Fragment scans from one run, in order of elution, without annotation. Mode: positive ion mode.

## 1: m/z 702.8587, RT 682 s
Peak | M/Z | Height
1 | 700.1719 | 74
2 | 699.1497 | 131
3 | 637.0172 | 100
4 | 635.0208 | 106
5 | 567.0176 | 323
6 | 499.0117 | 169
7 | 433.0208 | 113
8 | 432.8499 | 74
9 | 432.0226 | 98
10 | 431.0150 | 700
11 | 364.0139 | 77
12 | 363.0114 | 284
13 | 292.3540 | 81
14 | 228.0148 | 74
15 | 227.0036 | 1000
16 | 203.2270 | 76
17 | 161.0085 | 84
18 | 159.0024 | 216

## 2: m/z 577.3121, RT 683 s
Peak | M/Z | Height
1 | 575.5392 | 229
2 | 575.4260 | 107
3 | 574.5374 | 230
4 | 537.4023 | 150
5 | 536.3970 | 332
6 | 535.3925 | 1000
7 | 534.3907 | 86
8 | 511.1118 | 85
9 | 507.3880 | 232
10 | 502.6687 | 71
11 | 489.8714 | 76
12 | 462.3501 | 72
13 | 461.3450 | 85
14 | 447.3236 | 153
15 | 435.3526 | 143
16 | 231.1879 | 81
17 | 227.0060 | 536
18 | 159.0011 | 111

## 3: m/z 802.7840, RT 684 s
Peak | M/Z | Height
1 | 800.9253 | 82
2 | 704.0278 | 80
3 | 692.7863 | 83
4 | 635.0259 | 146
5 | 567.0159 | 106
6 | 522.7232 | 128
7 | 499.0163 | 142
8 | 431.0102 | 212
9 | 363.0078 | 137
10 | 329.3239 | 80
11 | 320.9539 | 82
12 | 261.1722 | 82
13 | 254.9274 | 85
14 | 227.0032 | 1000
15 | 195.0506 | 85
16 | 159.0030 | 87
17 | 153.1704 | 101
18 | 150.1747 | 104

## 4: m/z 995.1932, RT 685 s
Peak | M/Z | Height
1 | 993.4237 | 114
2 | 829.9575 | 63
3 | 789.0705 | 53
4 | 659.4565 | 74
5 | 658.4570 | 58
6 | 657.4479 | 295
7 | 656.4454 | 1000
8 | 655.4401 | 801
9 | 635.0199 | 57
10 | 625.4190 | 78
11 | 594.3183 | 58
12 | 543.3522 | 114
13 | 542.3484 | 313
14 | 541.3413 | 63
15 | 527.3311 | 228
16 | 363.0109 | 54
17 | 228.0074 | 55
18 | 227.0034 | 92

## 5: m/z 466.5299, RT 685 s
Peak | M/Z | Height
1 | 466.5237 | 393
2 | 464.5575 | 753
3 | 431.0250 | 393
4 | 417.2758 | 483
5 | 375.2492 | 427
6 | 374.4129 | 652
7 | 340.1612 | 506
8 | 309.7204 | 438
9 | 252.1663 | 483
10 | 227.0037 | 1000
11 | 158.9980 | 494
12 | 90.9937 | 506

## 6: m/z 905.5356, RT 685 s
Peak | M/Z | Height
1 | 903.9199 | 127
2 | 903.7663 | 252
3 | 902.7955 | 173
4 | 901.8072 | 188
5 | 771.0181 | 180
6 | 703.0249 | 175
7 | 636.0178 | 188
8 | 635.0204 | 290
9 | 608.4012 | 167
10 | 577.3812 | 190
11 | 567.0251 | 199
12 | 550.3799 | 144
13 | 522.3478 | 192
14 | 499.0253 | 175
15 | 462.3088 | 157
16 | 363.0075 | 264
17 | 227.0027 | 1000
18 | 159.0016 | 305

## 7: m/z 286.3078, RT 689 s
Peak | M/Z | Height
1 | 273.3444 | 217
2 | 268.7690 | 247
3 | 254.1973 | 206
4 | 244.9887 | 294
5 | 233.2182 | 222
6 | 228.2829 | 232
7 | 227.0551 | 1000
8 | 220.2664 | 191
9 | 191.1689 | 289
10 | 176.1870 | 217
11 | 159.0368 | 479
12 | 146.1906 | 201
13 | 97.1099 | 227

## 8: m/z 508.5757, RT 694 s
Peak | M/Z | Height
1 | 506.7919 | 696
2 | 506.7669 | 1000
3 | 506.6923 | 339
4 | 506.4951 | 304
5 | 505.9442 | 269
6 | 505.5578 | 328
7 | 479.7476 | 257
8 | 472.0434 | 316
9 | 472.0002 | 263
10 | 468.6844 | 339
11 | 415.3000 | 275
12 | 373.1430 | 275
13 | 363.1026 | 269
14 | 343.3715 | 304
15 | 286.7701 | 269
16 | 263.2369 | 269
17 | 227.0556 | 637
18 | 159.0406 | 275

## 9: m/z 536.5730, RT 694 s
Peak | M/Z | Height
1 | 534.8171 | 1000
2 | 534.5908 | 423
3 | 534.0004 | 342
4 | 533.6714 | 450
5 | 533.5807 | 369
6 | 520.7836 | 405
7 | 494.7531 | 351
8 | 492.8605 | 468
9 | 492.7765 | 460
10 | 482.7610 | 450
11 | 382.7887 | 387
12 | 371.2966 | 342
13 | 337.0887 | 423
14 | 321.0021 | 333
15 | 316.9347 | 396
16 | 268.2313 | 405
17 | 234.0250 | 369
18 | 215.8837 | 333

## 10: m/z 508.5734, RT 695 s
Peak | M/Z | Height
1 | 506.7904 | 1000
2 | 506.5398 | 253
3 | 505.6888 | 294
4 | 492.7361 | 247
5 | 472.0075 | 271
6 | 469.5509 | 441
7 | 468.0336 | 300
8 | 466.7079 | 276
9 | 465.8612 | 271
10 | 449.3007 | 253
11 | 441.7372 | 365
12 | 363.0857 | 376
13 | 337.0155 | 335
14 | 309.0465 | 300
15 | 296.3214 | 288
16 | 227.0579 | 606
17 | 210.1424 | 253
18 | 114.1427 | 259

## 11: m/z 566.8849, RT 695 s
Peak | M/Z | Height
1 | 566.8894 | 134
2 | 564.8621 | 149
3 | 564.7686 | 82
4 | 548.8668 | 78
5 | 528.7596 | 80
6 | 499.1250 | 78
7 | 432.1035 | 175
8 | 431.1081 | 335
9 | 365.1091 | 93
10 | 364.1010 | 156
11 | 363.0913 | 486
12 | 295.0745 | 190
13 | 277.0635 | 97
14 | 228.0548 | 76
15 | 227.0538 | 1000
16 | 217.0200 | 89
17 | 164.1626 | 104
18 | 159.0363 | 397

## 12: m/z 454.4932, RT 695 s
Peak | M/Z | Height
1 | 452.7248 | 1000
2 | 451.5146 | 71
3 | 450.7408 | 71
4 | 436.7389 | 93
5 | 436.7021 | 95
6 | 418.4459 | 83
7 | 413.4559 | 87
8 | 409.9055 | 77
9 | 377.1733 | 115
10 | 374.0905 | 71
11 | 331.8168 | 71
12 | 321.0091 | 111
13 | 319.3776 | 97
14 | 277.2325 | 75
15 | 235.2416 | 101
16 | 219.0218 | 77
17 | 187.1291 | 89
18 | 184.9802 | 95

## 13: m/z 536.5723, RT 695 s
Peak | M/Z | Height
1 | 534.8495 | 812
2 | 534.6927 | 623
3 | 533.7193 | 826
4 | 528.8466 | 652
5 | 520.6744 | 638
6 | 495.7860 | 696
7 | 493.7845 | 913
8 | 490.0579 | 768
9 | 432.9031 | 710
10 | 392.3157 | 797
11 | 363.0873 | 1000
12 | 285.9749 | 652
13 | 266.0689 | 666
14 | 236.9791 | 609
15 | 229.2620 | 710
16 | 227.0608 | 913
17 | 193.1728 | 782
18 | 177.1953 | 797

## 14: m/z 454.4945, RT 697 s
Peak | M/Z | Height
1 | 452.7246 | 1000
2 | 437.6848 | 93
3 | 435.6630 | 91
4 | 391.1857 | 93
5 | 371.3357 | 71
6 | 363.0843 | 71
7 | 321.0119 | 59
8 | 281.0582 | 95
9 | 277.9894 | 75
10 | 277.2299 | 73
11 | 253.0045 | 75
12 | 227.0583 | 95
13 | 187.1285 | 111

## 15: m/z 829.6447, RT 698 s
Peak | M/Z | Height
1 | 828.0626 | 418
2 | 815.2324 | 321
3 | 625.1406 | 433
4 | 605.7330 | 306
5 | 573.7161 | 986
6 | 572.6736 | 426
7 | 567.1541 | 523
8 | 565.6588 | 336
9 | 551.7570 | 358
10 | 363.0910 | 455
11 | 353.0578 | 306
12 | 327.0384 | 328
13 | 279.3182 | 642
14 | 266.0851 | 328
15 | 227.0921 | 396
16 | 227.0575 | 1000
17 | 217.0315 | 433
18 | 119.1485 | 433

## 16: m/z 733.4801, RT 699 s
Peak | M/Z | Height
1 | 699.3140 | 111
2 | 667.2195 | 126
3 | 569.1870 | 120
4 | 567.1539 | 144
5 | 499.1240 | 124
6 | 494.8002 | 279
7 | 465.4901 | 172
8 | 438.5238 | 98
9 | 431.1114 | 481
10 | 383.4493 | 155
11 | 379.0762 | 102
12 | 363.0974 | 142
13 | 277.0883 | 122
14 | 261.1892 | 98
15 | 259.2068 | 96
16 | 238.2325 | 98
17 | 227.0564 | 1000
18 | 159.0375 | 392

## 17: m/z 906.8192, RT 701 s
Peak | M/Z | Height
1 | 904.9839 | 177
2 | 903.9916 | 151
3 | 771.2048 | 165
4 | 663.5836 | 111
5 | 635.1675 | 99
6 | 607.5322 | 109
7 | 577.5154 | 171
8 | 567.1504 | 83
9 | 549.5126 | 101
10 | 538.5038 | 104
11 | 522.4587 | 81
12 | 518.4628 | 84
13 | 517.4620 | 137
14 | 505.4489 | 80
15 | 475.4300 | 80
16 | 431.1148 | 81
17 | 363.0884 | 202
18 | 227.0563 | 1000

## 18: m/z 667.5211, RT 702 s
Peak | M/Z | Height
1 | 622.8138 | 261
2 | 431.1151 | 211
3 | 382.4228 | 175
4 | 381.4179 | 191
5 | 363.0938 | 397
6 | 313.3479 | 256
7 | 313.3164 | 160
8 | 312.3484 | 331
9 | 273.2731 | 798
10 | 272.3004 | 448
11 | 264.2650 | 184
12 | 234.2249 | 349
13 | 233.2227 | 1000
14 | 232.2492 | 355
15 | 231.2433 | 188
16 | 227.0543 | 498
17 | 192.2021 | 303
18 | 159.0384 | 298

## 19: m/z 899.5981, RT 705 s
Peak | M/Z | Height
1 | 814.9354 | 177
2 | 813.9485 | 329
3 | 812.9365 | 101
4 | 663.5914 | 110
5 | 623.6080 | 100
6 | 622.5969 | 400
7 | 621.5922 | 1000
8 | 620.5851 | 487
9 | 607.5289 | 87
10 | 577.5129 | 183
11 | 547.5184 | 103
12 | 536.5208 | 123
13 | 535.5184 | 322
14 | 534.5009 | 232
15 | 533.4995 | 651
16 | 491.0918 | 90
17 | 431.1221 | 106
18 | 227.0575 | 325

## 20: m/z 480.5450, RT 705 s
Peak | M/Z | Height
1 | 478.7558 | 800
2 | 478.1201 | 727
3 | 464.7070 | 837
4 | 464.6652 | 655
5 | 453.6935 | 764
6 | 442.5093 | 727
7 | 365.1934 | 1000
8 | 347.1199 | 655
9 | 345.1162 | 782
10 | 343.3839 | 837
11 | 227.0616 | 818
12 | 217.0079 | 727
13 | 182.1086 | 709

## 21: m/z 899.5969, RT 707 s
Peak | M/Z | Height
1 | 813.9438 | 151
2 | 761.1822 | 91
3 | 627.2135 | 81
4 | 625.5677 | 112
5 | 623.6014 | 119
6 | 622.6004 | 408
7 | 621.5930 | 1000
8 | 620.5876 | 549
9 | 593.5693 | 94
10 | 536.5157 | 163
11 | 535.7296 | 77
12 | 535.5148 | 309
13 | 534.5019 | 226
14 | 533.4976 | 444
15 | 503.4847 | 110
16 | 431.1012 | 95
17 | 227.0603 | 149
18 | 217.0173 | 87

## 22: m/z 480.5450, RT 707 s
Peak | M/Z | Height
1 | 478.7180 | 673
2 | 477.4590 | 800
3 | 372.4386 | 654
4 | 371.9739 | 654
5 | 323.3298 | 1000
6 | 217.0446 | 636
7 | 159.0314 | 745
8 | 135.1135 | 654
9 | 108.0193 | 727

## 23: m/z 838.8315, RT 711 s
Peak | M/Z | Height
1 | 836.9445 | 68
2 | 703.0174 | 363
3 | 653.8233 | 72
4 | 635.0184 | 164
5 | 568.0295 | 99
6 | 567.0152 | 317
7 | 524.9874 | 84
8 | 499.0186 | 166
9 | 433.0105 | 68
10 | 432.0233 | 68
11 | 431.0089 | 138
12 | 364.0132 | 68
13 | 363.0104 | 81
14 | 279.2138 | 69
15 | 229.0025 | 94
16 | 228.0058 | 71
17 | 227.0027 | 1000
18 | 159.0017 | 242

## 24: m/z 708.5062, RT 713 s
Peak | M/Z | Height
1 | 708.5122 | 689
2 | 705.4719 | 75
3 | 665.4642 | 52
4 | 664.4592 | 279
5 | 663.4537 | 755
6 | 608.3950 | 206
7 | 607.3885 | 236
8 | 553.3345 | 63
9 | 552.3317 | 234
10 | 551.3303 | 486
11 | 497.2785 | 79
12 | 496.2729 | 260
13 | 495.2664 | 1000
14 | 440.2075 | 111
15 | 439.2039 | 361
16 | 230.9959 | 49
17 | 226.9532 | 116
18 | 159.1161 | 45

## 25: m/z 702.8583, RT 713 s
Peak | M/Z | Height
1 | 699.7227 | 125
2 | 663.4534 | 368
3 | 634.8788 | 117
4 | 575.4417 | 97
5 | 566.8895 | 263
6 | 551.3228 | 206
7 | 498.9082 | 261
8 | 495.2607 | 456
9 | 432.9196 | 99
10 | 431.9217 | 196
11 | 430.9184 | 735
12 | 362.9347 | 293
13 | 294.9522 | 115
14 | 292.9206 | 99
15 | 227.9521 | 136
16 | 226.9531 | 1000
17 | 223.1355 | 99
18 | 158.9651 | 474

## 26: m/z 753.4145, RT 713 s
Peak | M/Z | Height
1 | 753.4252 | 196
2 | 711.3920 | 216
3 | 710.3797 | 184
4 | 709.3766 | 161
5 | 703.4420 | 81
6 | 687.4319 | 139
7 | 686.4404 | 492
8 | 685.7109 | 86
9 | 685.4384 | 1000
10 | 566.8798 | 95
11 | 549.4539 | 75
12 | 530.8546 | 75
13 | 448.9017 | 103
14 | 423.8337 | 91
15 | 362.9217 | 171
16 | 226.9506 | 207
17 | 205.1002 | 88
18 | 158.9662 | 90

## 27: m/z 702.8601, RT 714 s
Peak | M/Z | Height
1 | 699.4950 | 97
2 | 698.9940 | 99
3 | 685.4252 | 167
4 | 663.4580 | 362
5 | 634.8793 | 102
6 | 566.8910 | 159
7 | 551.3334 | 263
8 | 498.9098 | 275
9 | 496.2768 | 127
10 | 495.2640 | 576
11 | 439.2165 | 148
12 | 430.9133 | 966
13 | 362.9284 | 170
14 | 304.2946 | 116
15 | 277.9158 | 108
16 | 227.9543 | 116
17 | 226.9530 | 1000
18 | 158.9662 | 521

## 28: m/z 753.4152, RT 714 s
Peak | M/Z | Height
1 | 751.6705 | 69
2 | 751.5129 | 94
3 | 750.5137 | 65
4 | 713.3948 | 67
5 | 711.3799 | 113
6 | 710.3885 | 166
7 | 709.3857 | 60
8 | 687.4484 | 209
9 | 686.4402 | 623
10 | 685.4385 | 1000
11 | 683.0355 | 74
12 | 658.0403 | 61
13 | 615.5260 | 60
14 | 420.8815 | 63
15 | 377.2070 | 58
16 | 263.0561 | 68
17 | 226.9527 | 100
18 | 158.9650 | 71

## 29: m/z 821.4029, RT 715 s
Peak | M/Z | Height
1 | 758.5399 | 80
2 | 687.4466 | 193
3 | 686.4429 | 563
4 | 685.4366 | 1000
5 | 529.4398 | 80
6 | 446.8978 | 86
7 | 378.8904 | 73
8 | 362.9253 | 75
9 | 242.9260 | 84
10 | 226.9541 | 213
11 | 164.1463 | 84
12 | 161.1073 | 161
13 | 160.1116 | 71
14 | 159.1090 | 71
15 | 158.9684 | 78
16 | 157.0846 | 169
17 | 156.1390 | 89
18 | 148.8219 | 84

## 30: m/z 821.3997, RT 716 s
Peak | M/Z | Height
1 | 727.4816 | 103
2 | 687.4494 | 258
3 | 687.2184 | 97
4 | 686.4418 | 602
5 | 685.4374 | 1000
6 | 579.4363 | 101
7 | 503.2733 | 120
8 | 489.2936 | 129
9 | 430.9143 | 129
10 | 303.0008 | 108
11 | 226.9503 | 191
12 | 164.1413 | 95
13 | 163.1359 | 95
14 | 162.1024 | 103
15 | 161.1082 | 323
16 | 158.9658 | 97
17 | 157.1367 | 99
18 | 145.0869 | 105

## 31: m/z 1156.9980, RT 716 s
Peak | M/Z | Height
1 | 1157.0109 | 69
2 | 1128.8871 | 57
3 | 1096.6803 | 59
4 | 1019.6416 | 68
5 | 1003.7960 | 60
6 | 686.4330 | 89
7 | 685.4308 | 71
8 | 653.8854 | 63
9 | 500.4465 | 67
10 | 498.8954 | 60
11 | 496.5751 | 147
12 | 495.5732 | 398
13 | 494.5659 | 1000
14 | 430.9142 | 74
15 | 370.2311 | 62
16 | 336.0117 | 59
17 | 226.9527 | 121
18 | 158.9642 | 57

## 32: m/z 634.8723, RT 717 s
Peak | M/Z | Height
1 | 632.5760 | 72
2 | 632.4442 | 103
3 | 631.8585 | 72
4 | 631.4469 | 115
5 | 498.9140 | 145
6 | 496.5359 | 70
7 | 431.9185 | 79
8 | 430.9148 | 445
9 | 362.9257 | 433
10 | 348.0997 | 73
11 | 316.0612 | 73
12 | 313.3354 | 66
13 | 294.9408 | 93
14 | 268.3048 | 82
15 | 227.9542 | 85
16 | 226.9523 | 1000
17 | 158.9643 | 352
18 | 90.9789 | 72

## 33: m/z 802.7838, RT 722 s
Peak | M/Z | Height
1 | 606.9689 | 107
2 | 567.0162 | 105
3 | 499.0067 | 248
4 | 434.9731 | 99
5 | 431.0112 | 471
6 | 420.9318 | 101
7 | 367.0129 | 120
8 | 363.0099 | 272
9 | 312.9346 | 96
10 | 265.1375 | 99
11 | 235.1820 | 148
12 | 227.0046 | 1000
13 | 195.1785 | 107
14 | 159.0007 | 233
15 | 146.1511 | 403
16 | 138.1508 | 118
17 | 136.1539 | 199
18 | 100.1351 | 111

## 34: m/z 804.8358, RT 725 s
Peak | M/Z | Height
1 | 803.0701 | 111
2 | 802.9319 | 145
3 | 801.9654 | 105
4 | 801.9187 | 330
5 | 779.0243 | 114
6 | 635.1762 | 198
7 | 553.6385 | 118
8 | 519.5586 | 120
9 | 500.1323 | 134
10 | 499.1346 | 129
11 | 431.1085 | 443
12 | 423.0819 | 122
13 | 363.0898 | 187
14 | 321.3775 | 118
15 | 227.0573 | 967
16 | 147.1895 | 127
17 | 146.1862 | 1000
18 | 73.9929 | 118

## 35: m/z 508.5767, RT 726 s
Peak | M/Z | Height
1 | 506.8336 | 699
2 | 506.0567 | 808
3 | 505.7746 | 767
4 | 505.7356 | 1000
5 | 505.5418 | 754
6 | 464.7345 | 589
7 | 463.5316 | 603
8 | 441.5161 | 575
9 | 439.3520 | 712
10 | 423.8720 | 562
11 | 411.3786 | 685
12 | 375.2625 | 562
13 | 353.8273 | 630
14 | 348.2808 | 726
15 | 316.3612 | 644
16 | 256.3100 | 754
17 | 243.0313 | 603
18 | 163.0120 | 685

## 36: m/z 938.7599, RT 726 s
Peak | M/Z | Height
1 | 928.6925 | 118
2 | 804.1262 | 104
3 | 771.1978 | 220
4 | 636.1946 | 127
5 | 635.2037 | 176
6 | 635.1594 | 109
7 | 622.7768 | 113
8 | 593.5385 | 111
9 | 592.5076 | 104
10 | 568.1496 | 109
11 | 454.0654 | 153
12 | 431.1108 | 118
13 | 363.0989 | 500
14 | 280.3342 | 109
15 | 277.3048 | 245
16 | 276.3023 | 123
17 | 227.0564 | 1000
18 | 206.2277 | 116

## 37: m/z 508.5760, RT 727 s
Peak | M/Z | Height
1 | 506.7907 | 1000
2 | 506.5963 | 604
3 | 505.7582 | 379
4 | 505.0321 | 388
5 | 475.5282 | 541
6 | 467.7203 | 370
7 | 466.7478 | 379
8 | 466.7075 | 514
9 | 442.5335 | 415
10 | 437.3891 | 424
11 | 420.3344 | 487
12 | 371.3524 | 415
13 | 352.9930 | 360
14 | 305.0416 | 360
15 | 295.0702 | 604
16 | 227.2623 | 396
17 | 227.0536 | 478
18 | 143.0050 | 406

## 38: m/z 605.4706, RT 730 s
Peak | M/Z | Height
1 | 603.7800 | 385
2 | 603.5552 | 1000
3 | 520.7046 | 436
4 | 463.4164 | 419
5 | 438.2794 | 385
6 | 405.0199 | 410
7 | 337.2637 | 436
8 | 337.0033 | 513
9 | 333.3162 | 675
10 | 298.9858 | 419
11 | 295.0083 | 402
12 | 250.2054 | 453
13 | 249.2017 | 684
14 | 226.9983 | 444
15 | 221.1953 | 461
16 | 216.1397 | 419
17 | 215.1125 | 410
18 | 196.1445 | 402

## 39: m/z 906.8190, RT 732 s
Peak | M/Z | Height
1 | 904.9023 | 103
2 | 903.7877 | 175
3 | 839.0353 | 91
4 | 771.0360 | 185
5 | 703.0298 | 342
6 | 635.0243 | 236
7 | 631.3997 | 196
8 | 577.3708 | 177
9 | 567.0133 | 183
10 | 522.7052 | 108
11 | 499.0207 | 180
12 | 487.3741 | 91
13 | 431.0132 | 210
14 | 363.0122 | 348
15 | 295.0088 | 114
16 | 228.0127 | 133
17 | 227.0037 | 1000
18 | 158.9976 | 117

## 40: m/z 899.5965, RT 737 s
Peak | M/Z | Height
1 | 897.9880 | 221
2 | 814.9463 | 124
3 | 813.9446 | 159
4 | 758.0558 | 117
5 | 622.5994 | 638
6 | 621.5970 | 1000
7 | 620.5878 | 550
8 | 594.5993 | 124
9 | 579.5165 | 134
10 | 567.1612 | 145
11 | 536.5146 | 136
12 | 535.5145 | 613
13 | 534.5062 | 465
14 | 533.5009 | 601
15 | 431.1100 | 152
16 | 366.9959 | 134
17 | 335.3860 | 145
18 | 227.0578 | 219

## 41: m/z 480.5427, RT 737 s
Peak | M/Z | Height
1 | 478.7478 | 1000
2 | 448.2408 | 594
3 | 418.9048 | 536
4 | 413.4587 | 739
5 | 410.3436 | 580
6 | 345.3870 | 565
7 | 266.7873 | 666
8 | 216.7517 | 768
9 | 109.0939 | 507
10 | 102.1336 | 580

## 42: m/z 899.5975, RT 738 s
Peak | M/Z | Height
1 | 897.9957 | 154
2 | 829.1984 | 135
3 | 814.9493 | 208
4 | 813.9491 | 150
5 | 623.6088 | 235
6 | 622.5969 | 421
7 | 621.5939 | 1000
8 | 620.5870 | 369
9 | 543.6242 | 123
10 | 536.5235 | 277
11 | 535.5194 | 483
12 | 534.5081 | 131
13 | 533.4998 | 531
14 | 499.1307 | 140
15 | 449.4050 | 125
16 | 431.1210 | 185
17 | 227.0549 | 469
18 | 159.0393 | 138

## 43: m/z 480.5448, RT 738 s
Peak | M/Z | Height
1 | 478.7594 | 1000
2 | 478.5822 | 579
3 | 478.5474 | 737
4 | 477.7029 | 487
5 | 460.6877 | 526
6 | 457.6802 | 513
7 | 457.0501 | 540
8 | 445.9757 | 540
9 | 442.2084 | 474
10 | 441.5388 | 684
11 | 425.8680 | 461
12 | 382.0121 | 658
13 | 147.1875 | 513

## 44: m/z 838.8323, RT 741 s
Peak | M/Z | Height
1 | 771.0382 | 209
2 | 703.0233 | 542
3 | 701.0919 | 63
4 | 635.0250 | 251
5 | 568.0275 | 79
6 | 567.0225 | 479
7 | 499.0233 | 139
8 | 487.1237 | 68
9 | 483.3966 | 66
10 | 437.2778 | 88
11 | 431.0157 | 294
12 | 363.0124 | 425
13 | 295.0035 | 127
14 | 257.2474 | 63
15 | 227.0043 | 1000
16 | 226.9231 | 66
17 | 176.1821 | 65
18 | 159.0000 | 297

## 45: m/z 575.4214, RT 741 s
Peak | M/Z | Height
1 | 573.5298 | 1000
2 | 572.7710 | 394
3 | 572.6952 | 470
4 | 559.2697 | 247
5 | 536.4032 | 283
6 | 535.6301 | 242
7 | 535.4000 | 510
8 | 511.0104 | 247
9 | 507.3891 | 253
10 | 480.3205 | 237
11 | 463.4078 | 470
12 | 360.4129 | 253
13 | 359.8991 | 237
14 | 289.3307 | 253
15 | 261.1347 | 247
16 | 239.1281 | 253
17 | 226.7402 | 222
18 | 135.0826 | 242

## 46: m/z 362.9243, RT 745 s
Peak | M/Z | Height
1 | 361.3479 | 158
2 | 361.3189 | 158
3 | 361.2873 | 78
4 | 361.2326 | 60
5 | 360.3070 | 86
6 | 360.2397 | 46
7 | 290.9591 | 49
8 | 228.0082 | 72
9 | 227.0028 | 1000
10 | 226.9151 | 46
11 | 158.9991 | 505
12 | 157.0269 | 65
13 | 90.9972 | 100

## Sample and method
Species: Cyanobacteria
Instrument: maXis
Study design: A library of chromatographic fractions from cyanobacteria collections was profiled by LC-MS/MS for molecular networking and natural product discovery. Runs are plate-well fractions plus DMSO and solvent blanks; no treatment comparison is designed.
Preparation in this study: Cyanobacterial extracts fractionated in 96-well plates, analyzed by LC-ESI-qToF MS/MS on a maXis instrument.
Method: LC-ESI-qToF MS/MS, maXis
Project: Cyanobacteria
Accession: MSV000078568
